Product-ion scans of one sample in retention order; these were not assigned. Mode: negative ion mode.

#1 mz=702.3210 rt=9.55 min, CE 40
214.5489: 100; 214.5750: 53; 301.0055: 35; 62.4178: 23; 112.9858: 21; 506.9380: 15; 160.6605: 12; 127.2244: 12; 138.6561: 12; 135.2645: 11; 52.2180: 11; 58.3858: 10; 77.5177: 10; 54.2764: 10

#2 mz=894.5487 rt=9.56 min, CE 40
213.9419: 100; 301.0094: 28; 213.9186: 28; 112.9854: 25; 213.9667: 23; 541.6438: 11; 506.9630: 10; 605.9641: 9; 213.9076: 9; 188.1031: 8; 72.8896: 8; 237.2535: 8; 288.8523: 7

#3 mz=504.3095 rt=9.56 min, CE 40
279.2331: 100; 504.3101: 55; 78.9579: 12; 224.0690: 7; 300.9701: 5; 301.0132: 4

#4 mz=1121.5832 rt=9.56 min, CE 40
300.9998: 100; 112.9857: 54; 836.8148: 33; 329.8521: 28

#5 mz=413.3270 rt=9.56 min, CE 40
395.3175: 100; 345.2051: 60; 112.9844: 43; 277.2210: 36; 300.9930: 28; 349.3113: 20; 155.1447: 10; 119.9476: 9; 59.9999: 9; 224.0154: 8

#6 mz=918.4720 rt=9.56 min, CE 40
301.0016: 100; 300.9454: 33; 674.1603: 28; 95.8785: 26; 256.1668: 25; 714.3130: 25; 300.8886: 24; 204.2108: 24; 188.9513: 23; 135.1682: 20

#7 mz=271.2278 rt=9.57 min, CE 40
271.2281: 100; 225.2222: 51; 223.2066: 3; 213.7542: 3

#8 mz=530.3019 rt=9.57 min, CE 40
480.3106: 100; 255.2330: 90; 300.9727: 28; 301.0157: 16; 78.9585: 13; 224.0715: 9; 210.2139: 6; 383.1973: 5; 243.7697: 5; 233.2130: 5; 417.9346: 5

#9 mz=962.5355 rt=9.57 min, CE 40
300.9928: 100; 112.9862: 45; 881.1252: 40; 348.1131: 36; 496.3695: 35

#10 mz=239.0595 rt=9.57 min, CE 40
223.0280: 100; 102.9556: 36; 91.0209: 6; 74.9903: 4

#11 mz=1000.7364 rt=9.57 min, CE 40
279.2332: 100; 1000.7419: 73; 301.0085: 60; 300.9672: 31; 709.6608: 27; 78.9586: 18; 321.8312: 12; 222.7645: 11

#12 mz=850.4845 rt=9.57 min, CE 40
301.0143: 100; 300.9642: 90; 709.7241: 63; 263.7971: 49; 161.0370: 48

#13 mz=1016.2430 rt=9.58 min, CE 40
301.0047: 100; 112.9856: 51; 300.9622: 35; 710.8733: 32; 772.6349: 25; 892.4283: 20; 468.6808: 18; 337.6569: 17; 117.8860: 16; 72.8943: 16

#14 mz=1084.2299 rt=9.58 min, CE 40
300.9785: 100; 713.0012: 26; 301.0213: 24; 713.1451: 21; 112.9854: 19; 520.3408: 11; 145.0396: 11

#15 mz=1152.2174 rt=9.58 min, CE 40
300.9817: 100; 112.9851: 32; 711.8445: 30; 298.0687: 23; 583.1486: 22; 787.8306: 21; 452.0080: 21; 210.1962: 21; 320.1271: 21; 587.8073: 20; 222.0334: 19; 152.1143: 18

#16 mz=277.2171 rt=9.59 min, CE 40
277.2173: 100; 220.0683: 4; 256.9875: 2; 192.9901: 2; 228.9909: 2; 236.9977: 1; 188.9967: 1; 190.9933: 1; 77.9913: 1; 154.9434: 1; 69.9366: 1; 274.2269: 1; 105.0825: 1; 112.9756: 1

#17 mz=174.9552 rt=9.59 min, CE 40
146.9602: 100; 118.9651: 32; 174.9554: 16; 160.9758: 5

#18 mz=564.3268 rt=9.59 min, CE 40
279.2327: 100; 504.3098: 99; 282.2516: 41; 300.9924: 27; 281.2489: 20; 78.9579: 16; 224.0712: 7; 152.9964: 6; 56.0339: 4; 427.4980: 4; 159.1187: 4; 253.0952: 4; 184.9120: 4

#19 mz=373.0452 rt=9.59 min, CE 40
357.0141: 100; 225.0075: 44; 208.9756: 38; 300.9715: 26; 301.0131: 15; 358.9986: 13; 174.9575: 9; 333.0035: 8; 264.9923: 8; 74.9907: 8; 213.1290: 7; 156.0577: 7

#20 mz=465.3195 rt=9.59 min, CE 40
397.3317: 100; 301.0103: 11; 337.1881: 6; 209.1913: 5; 365.1996: 4; 235.7389: 4; 119.1493: 4; 64.9785: 4

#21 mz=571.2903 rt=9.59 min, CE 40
571.2888: 100; 255.2322: 59; 152.9969: 49; 78.9587: 30; 300.9825: 28; 241.0146: 18; 96.9691: 14; 158.9652: 9; 486.0480: 9; 141.9470: 8; 71.0303: 8; 197.0639: 8; 73.9793: 7

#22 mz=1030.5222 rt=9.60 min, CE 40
300.9786: 100; 711.2952: 19; 369.6824: 14; 513.5501: 13; 237.9853: 12; 629.1044: 12; 448.3756: 12

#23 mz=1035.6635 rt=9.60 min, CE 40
480.3091: 100; 255.2330: 84; 300.9956: 73; 711.9543: 26; 78.9582: 12; 540.3339: 10; 408.0139: 9; 758.9055: 8; 514.8259: 7; 258.1467: 7

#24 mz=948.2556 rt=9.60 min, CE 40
300.9846: 100; 713.6736: 29; 112.9847: 19; 248.9655: 13; 681.9911: 9; 128.8375: 9; 294.1050: 9; 268.0663: 8; 111.9268: 7

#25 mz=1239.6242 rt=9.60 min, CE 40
301.0019: 100; 112.9845: 77; 717.6367: 29; 248.9600: 17; 300.9600: 14; 717.7932: 11; 221.1424: 9; 347.2079: 8; 1127.6824: 8; 85.9449: 8; 191.0724: 7

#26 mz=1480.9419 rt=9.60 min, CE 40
300.9990: 100; 480.3099: 79; 255.2325: 76; 714.7227: 21; 279.2337: 18; 326.9638: 9

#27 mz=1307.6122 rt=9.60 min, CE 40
213.9464: 100; 213.9228: 97; 112.9844: 71; 301.0116: 41; 248.9604: 24; 213.9766: 20; 180.9716: 18; 213.8900: 14; 300.9416: 14; 714.6796: 12; 214.0121: 12; 300.9642: 12; 378.1607: 11; 433.3947: 10

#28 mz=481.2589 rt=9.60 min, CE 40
256.2362: 100; 255.2328: 45; 78.9578: 18; 224.0689: 8; 168.0422: 4; 225.0721: 4; 152.9947: 3

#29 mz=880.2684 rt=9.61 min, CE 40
112.9857: 100; 248.9659: 35; 300.9787: 34; 279.1889: 28; 301.0109: 27; 507.1095: 26; 129.9075: 20

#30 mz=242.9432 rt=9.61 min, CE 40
174.9553: 100; 146.9602: 69; 118.9651: 14; 214.9167: 9; 160.9778: 3

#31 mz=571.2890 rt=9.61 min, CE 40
571.2894: 100; 255.2330: 59; 152.9950: 38; 78.9578: 32; 300.9847: 27; 241.0118: 18; 96.9688: 7; 315.0533: 4; 182.8661: 4; 252.0299: 4; 159.9398: 4; 313.3589: 4

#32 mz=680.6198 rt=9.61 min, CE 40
680.6203: 100; 300.9913: 85; 337.3477: 40; 383.3592: 20; 223.2070: 10; 365.3410: 7; 253.2196: 7; 113.0319: 7; 507.7049: 7; 118.9549: 7; 131.0073: 6; 54.0184: 6

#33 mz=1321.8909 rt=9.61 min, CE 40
300.9793: 100; 480.3114: 74; 766.5430: 53; 255.2329: 53; 279.2341: 53; 282.8568: 25; 283.6917: 25; 297.7141: 23; 253.0123: 21

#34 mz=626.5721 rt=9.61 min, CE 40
626.5741: 100; 301.0033: 39; 281.2895: 29; 300.9615: 13; 557.0774: 10; 327.2981: 9; 309.9690: 8; 440.5197: 8

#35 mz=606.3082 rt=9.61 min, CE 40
110.9746: 100; 300.9899: 24; 221.6593: 19; 221.6375: 11; 475.3217: 9; 108.6181: 8; 70.1945: 8; 236.5134: 8; 222.4006: 8; 163.4771: 8; 59.2736: 8; 471.6143: 8; 52.6204: 8; 59.3308: 7

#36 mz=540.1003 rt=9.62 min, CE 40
255.2331: 100; 480.3098: 99; 224.0687: 9; 78.9579: 7; 300.9883: 7

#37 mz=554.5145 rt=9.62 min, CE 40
554.5156: 100; 300.9930: 58; 310.2750: 24; 267.2312: 24; 298.2760: 21; 255.2364: 18; 296.2635: 15; 254.2526: 12; 280.2682: 8; 237.2238: 7; 225.2239: 5; 425.7961: 4; 422.4639: 4

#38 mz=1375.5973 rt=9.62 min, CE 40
112.9836: 100; 300.9794: 98; 248.9592: 83; 316.9469: 44; 180.9712: 37; 374.2450: 28; 274.9054: 23; 484.4980: 21

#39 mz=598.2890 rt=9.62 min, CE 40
213.6713: 100; 102.9555: 53; 300.9923: 33; 62.4448: 11; 62.2777: 6; 178.4159: 6; 149.6312: 6; 85.6166: 6; 138.1955: 6; 85.2314: 6; 72.9289: 6; 58.7744: 5; 123.3884: 5; 141.6790: 5

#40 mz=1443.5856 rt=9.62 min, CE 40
301.0025: 100; 712.5729: 41; 112.9841: 40; 248.9595: 25; 316.9478: 15; 300.9608: 13; 640.1899: 12; 159.0604: 10; 1073.7810: 9; 132.9415: 9

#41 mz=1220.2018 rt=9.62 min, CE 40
300.9872: 100; 112.9839: 28; 301.0414: 22; 1052.8274: 18; 594.6351: 18; 300.9262: 17; 576.0760: 16; 567.5746: 15; 527.8251: 15; 114.9214: 14

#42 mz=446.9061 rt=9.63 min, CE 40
174.9555: 100; 242.9437: 48; 146.9603: 48; 378.3016: 30; 116.0707: 25; 300.9902: 12; 310.9308: 9; 225.0070: 8; 279.2352: 5; 282.2556: 4; 123.0451: 4; 118.9664: 4; 163.0770: 3; 174.9306: 3

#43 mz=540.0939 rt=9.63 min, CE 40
480.3096: 100; 255.2329: 95; 224.0691: 8; 78.9579: 8

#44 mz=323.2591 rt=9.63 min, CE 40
279.2691: 100; 323.2588: 86; 213.8565: 57; 303.1832: 24; 213.8824: 16; 301.0096: 13; 85.0651: 12; 300.9680: 9; 302.9898: 8; 178.9932: 8; 283.0022: 7; 262.9966: 6; 216.9911: 6; 83.0488: 6

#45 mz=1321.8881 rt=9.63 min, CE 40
300.9704: 100; 301.0144: 76; 255.2328: 65; 709.9749: 63; 381.3380: 54; 766.5408: 50; 480.3105: 38; 279.2315: 32; 810.8408: 26; 592.7386: 21; 219.9308: 20

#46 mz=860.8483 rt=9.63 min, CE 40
301.0119: 100; 300.9679: 72; 716.5977: 71; 395.4658: 14; 698.6022: 14

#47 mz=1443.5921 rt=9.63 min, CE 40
300.9789: 100; 301.0383: 48; 112.9843: 47; 716.6422: 32; 316.9488: 28; 248.9612: 27; 300.9196: 19; 301.0966: 19; 429.9778: 19; 221.7652: 18; 631.9283: 18; 396.4875: 17; 366.9615: 17; 212.9521: 17

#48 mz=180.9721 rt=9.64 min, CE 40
112.9845: 100; 101.0233: 3; 89.0234: 3

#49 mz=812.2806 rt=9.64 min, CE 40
214.1375: 100; 112.9846: 65; 301.0005: 36; 214.1633: 30; 59.0129: 18; 248.9631: 16; 180.9748: 13; 711.5241: 10; 415.8091: 10; 131.8498: 9

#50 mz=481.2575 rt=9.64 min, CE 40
256.2363: 100; 255.2330: 49; 78.9579: 18; 224.0690: 8; 214.0069: 8; 225.0725: 4; 168.0423: 4

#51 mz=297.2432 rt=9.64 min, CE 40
297.2433: 100; 253.2534: 17; 149.0087: 13; 264.9877: 7; 160.9775: 7; 251.2406: 6; 276.9944: 6; 228.9915: 5; 71.0495: 5; 279.2373: 5; 256.9845: 3; 281.0189: 3; 132.9811: 2; 92.9274: 2

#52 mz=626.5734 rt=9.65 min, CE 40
626.5732: 100; 213.9549: 73; 281.2846: 25; 300.9751: 15; 327.2957: 15; 255.2349: 10; 253.2211: 8; 301.0171: 7; 491.1646: 5; 349.7027: 4; 233.2893: 4

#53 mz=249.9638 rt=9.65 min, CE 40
113.9878: 100; 112.9844: 90; 214.0552: 66; 205.1620: 5; 181.9777: 5; 74.0566: 3

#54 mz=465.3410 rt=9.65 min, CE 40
465.3411: 100; 397.3315: 23; 300.9974: 20; 337.1854: 16; 88.9814: 3; 245.1785: 3

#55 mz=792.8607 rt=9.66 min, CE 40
300.9762: 100; 112.9853: 40; 163.2027: 31; 248.8116: 31; 289.0787: 29

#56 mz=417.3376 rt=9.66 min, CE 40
417.3383: 100; 215.1201: 12; 399.3255: 10; 389.3452: 9; 215.0938: 8; 331.2654: 6; 300.9836: 6; 108.0204: 4; 347.2603: 3; 102.9564: 2; 301.0202: 2; 373.3113: 2; 175.9989: 2; 95.0862: 2

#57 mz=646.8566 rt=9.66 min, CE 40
214.1739: 100; 300.9819: 31; 214.1995: 17; 254.9452: 8; 516.9316: 8; 79.0264: 6

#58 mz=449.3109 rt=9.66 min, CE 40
381.3381: 100; 300.9759: 39; 335.3354: 29; 301.0179: 23; 174.9569: 19; 368.9773: 11; 428.9839: 11

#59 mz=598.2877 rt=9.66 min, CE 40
102.9569: 100; 300.9959: 65; 213.2643: 22; 78.9587: 20; 152.9966: 20; 112.8801: 19; 302.7624: 18; 225.8488: 18; 168.8371: 18; 339.3013: 17; 181.8845: 16; 131.0164: 16; 68.9672: 16

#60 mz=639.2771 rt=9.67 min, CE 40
214.9612: 100; 571.2954: 30; 300.9727: 22; 214.9361: 16; 301.0132: 15; 255.2352: 15; 152.9967: 14; 525.0298: 10; 524.9071: 8

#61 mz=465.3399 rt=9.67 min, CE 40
465.3403: 100; 213.8584: 49; 397.3334: 19; 337.1845: 17; 301.0111: 7; 300.9715: 6; 213.8339: 5; 126.8810: 4; 239.1295: 3; 290.9875: 3; 165.1874: 3; 274.9641: 3; 373.8522: 3; 70.8853: 3

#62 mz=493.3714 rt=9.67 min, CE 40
493.3782: 100; 213.8320: 27; 213.8716: 17; 112.9849: 10; 109.0649: 9; 301.0015: 9; 213.7939: 7; 152.9960: 7; 351.2062: 7; 213.9376: 6; 78.9584: 6; 288.9396: 5; 213.9045: 5; 365.2186: 5

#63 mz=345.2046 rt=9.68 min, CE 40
277.2175: 100; 345.2051: 62; 217.1741: 17; 217.1475: 8; 300.9824: 6; 284.9992: 4; 301.0185: 4; 324.9933: 3; 264.9924: 3; 219.1142: 3

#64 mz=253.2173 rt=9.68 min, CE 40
253.2173: 100; 232.9825: 8; 212.9993: 3; 204.9908: 3; 166.9930: 3; 148.0885: 2; 116.9955: 2; 115.1114: 1; 102.9220: 1

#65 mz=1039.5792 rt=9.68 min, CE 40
1039.5791: 100; 247.1734: 32; 190.1015: 22; 291.1639: 21; 175.0771: 16; 301.0084: 16; 300.9747: 15; 490.6746: 8; 88.9985: 8; 247.1462: 8; 650.5811: 8

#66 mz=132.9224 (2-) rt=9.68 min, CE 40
215.0887: 100; 215.0624: 56; 62.4077: 21; 105.5180: 15; 164.7835: 14; 254.6109: 14; 147.9480: 14; 266.0467: 13; 57.9368: 13; 179.6217: 13; 192.6009: 13; 114.9656: 12; 99.2480: 12; 81.7148: 12

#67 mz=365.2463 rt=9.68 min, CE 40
297.2430: 100; 215.0851: 24; 215.0456: 21; 160.9774: 20; 132.9817: 18; 251.2417: 18; 300.9941: 12; 253.2568: 11; 228.9656: 9; 276.9900: 8; 325.0066: 7; 215.1246: 7; 160.9634: 7; 221.0067: 6

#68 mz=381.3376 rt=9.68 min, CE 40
381.3379: 100; 335.3318: 31; 300.9991: 4; 174.9569: 3; 176.9611: 2; 146.9610: 2; 340.9915: 2; 360.9954: 2; 250.0019: 1; 313.2013: 1; 211.1199: 1; 57.9873: 1

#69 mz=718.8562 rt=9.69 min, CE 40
300.9955: 100; 399.2018: 34; 577.3431: 29; 107.9344: 27

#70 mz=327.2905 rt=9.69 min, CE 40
327.2906: 100; 301.0082: 17; 146.9394: 9; 102.9486: 9; 300.9644: 7; 190.9310: 4; 218.9880: 4; 306.9831: 3; 105.9510: 3; 242.9910: 3; 281.2868: 3

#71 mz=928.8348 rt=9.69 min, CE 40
300.9863: 100; 713.1855: 24; 360.7299: 10; 385.2937: 8

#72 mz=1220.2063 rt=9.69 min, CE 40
300.9729: 100; 710.3004: 52; 301.0166: 50; 807.2047: 25; 123.1458: 24; 296.7341: 23; 298.0172: 22

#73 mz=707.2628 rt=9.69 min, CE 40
214.1852: 100; 300.9840: 28; 571.2971: 13; 496.8603: 8; 95.8613: 8; 104.8851: 6; 175.0974: 6; 200.0876: 6

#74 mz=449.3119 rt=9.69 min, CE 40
300.9995: 100; 381.3364: 69; 335.3362: 26; 174.9571: 24; 359.9933: 17; 244.9458: 16; 176.9612: 15; 264.9898: 15; 185.9456: 14; 434.4236: 13; 180.8173: 13

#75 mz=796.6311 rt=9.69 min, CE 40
217.9381: 100; 217.9118: 55; 300.9935: 49; 433.8169: 25; 637.0219: 24; 59.0127: 23; 112.8764: 20

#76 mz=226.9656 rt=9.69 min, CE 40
158.9777: 100; 130.9826: 76; 114.9876: 18; 142.9934: 13; 102.9885: 11; 178.9944: 10; 206.9895: 10; 163.0005: 9; 217.9230: 8; 86.9932: 7; 181.0726: 6; 70.9982: 5; 187.0016: 5; 207.0088: 5

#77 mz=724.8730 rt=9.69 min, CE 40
300.9752: 100; 112.9857: 75; 710.3945: 55; 301.0167: 42; 248.9625: 40; 159.1700: 36; 159.1844: 30; 363.8646: 25; 73.9213: 24; 187.1436: 24; 72.9086: 24; 94.1111: 23

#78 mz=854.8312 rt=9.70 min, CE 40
216.2210: 100; 300.9951: 48; 216.1957: 26; 269.7621: 14

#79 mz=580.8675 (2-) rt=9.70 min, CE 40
214.3802: 100; 152.9952: 79; 104.9528: 54; 308.9206: 29; 493.3363: 26; 240.9326: 22; 301.0042: 19; 112.9855: 18; 225.0097: 12; 358.9970: 11; 534.4943: 10; 102.9561: 10; 180.9731: 8; 342.9642: 8

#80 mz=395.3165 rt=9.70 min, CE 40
395.3193: 100; 190.9284: 75; 102.9474: 63; 146.9377: 55; 349.3166: 36; 327.2946: 36; 300.9931: 25; 214.7818: 14; 154.9727: 13; 352.1111: 13; 158.9623: 12; 258.9177: 12; 69.0338: 10

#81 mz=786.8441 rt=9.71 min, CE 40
301.0074: 100; 710.1423: 50; 300.9641: 42; 475.5111: 19; 148.8786: 16

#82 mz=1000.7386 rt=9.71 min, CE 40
279.2330: 100; 300.9990: 73; 1000.7411: 56; 710.2026: 26; 78.9582: 15; 544.3676: 10; 161.9616: 9; 159.1802: 9; 560.5269: 9; 528.0507: 9; 159.1655: 8; 439.6879: 8; 95.0075: 8

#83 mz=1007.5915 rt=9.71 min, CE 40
300.9865: 100; 279.2365: 31; 709.4289: 26; 347.2235: 17; 715.1147: 13; 92.1160: 12; 100.0217: 12; 72.0210: 11

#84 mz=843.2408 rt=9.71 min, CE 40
300.9776: 100; 709.5121: 50; 59.0130: 26; 590.3257: 21; 537.2126: 20; 74.8942: 18

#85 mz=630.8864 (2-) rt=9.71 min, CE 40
300.9865: 100; 279.2321: 73; 221.6686: 62; 221.6472: 46; 152.9944: 45; 453.3903: 29; 300.9209: 29; 208.0693: 28; 147.0237: 28; 623.5165: 27; 90.7178: 25

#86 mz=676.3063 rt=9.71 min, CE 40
112.9846: 100; 301.0107: 16; 300.9713: 14; 180.9747: 12; 266.3302: 9; 160.0496: 9; 208.2143: 8

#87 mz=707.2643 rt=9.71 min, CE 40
301.0025: 100; 571.2930: 19; 277.9207: 18; 693.7333: 17; 255.2356: 17; 65.0318: 16; 151.9278: 15; 351.2481: 15; 278.0766: 15; 79.9051: 15; 159.1516: 15; 73.9953: 14

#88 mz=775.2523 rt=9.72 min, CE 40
300.9709: 100; 301.0154: 74; 159.1114: 38; 88.9800: 31

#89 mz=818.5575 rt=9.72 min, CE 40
300.9826: 100; 279.2360: 15; 712.8094: 15; 87.8802: 9; 114.0615: 8

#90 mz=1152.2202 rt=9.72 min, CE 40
301.0008: 100; 300.9622: 37; 880.3253: 35; 294.7888: 34; 108.1307: 32

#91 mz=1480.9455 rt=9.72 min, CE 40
300.9907: 100; 255.2329: 66; 480.3098: 42; 352.3591: 25; 344.0336: 24; 352.2750: 24

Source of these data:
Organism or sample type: Triticum aestivum
Acquired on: Thermo Q Exactive HF-X Orbitrap
Method: negative polarity, C18
Strain: Zhengmai 7698
Material: grain
Extract: 80% methanol
Sample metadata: cultivar: ZM7698; sample source: wheat grains
Title: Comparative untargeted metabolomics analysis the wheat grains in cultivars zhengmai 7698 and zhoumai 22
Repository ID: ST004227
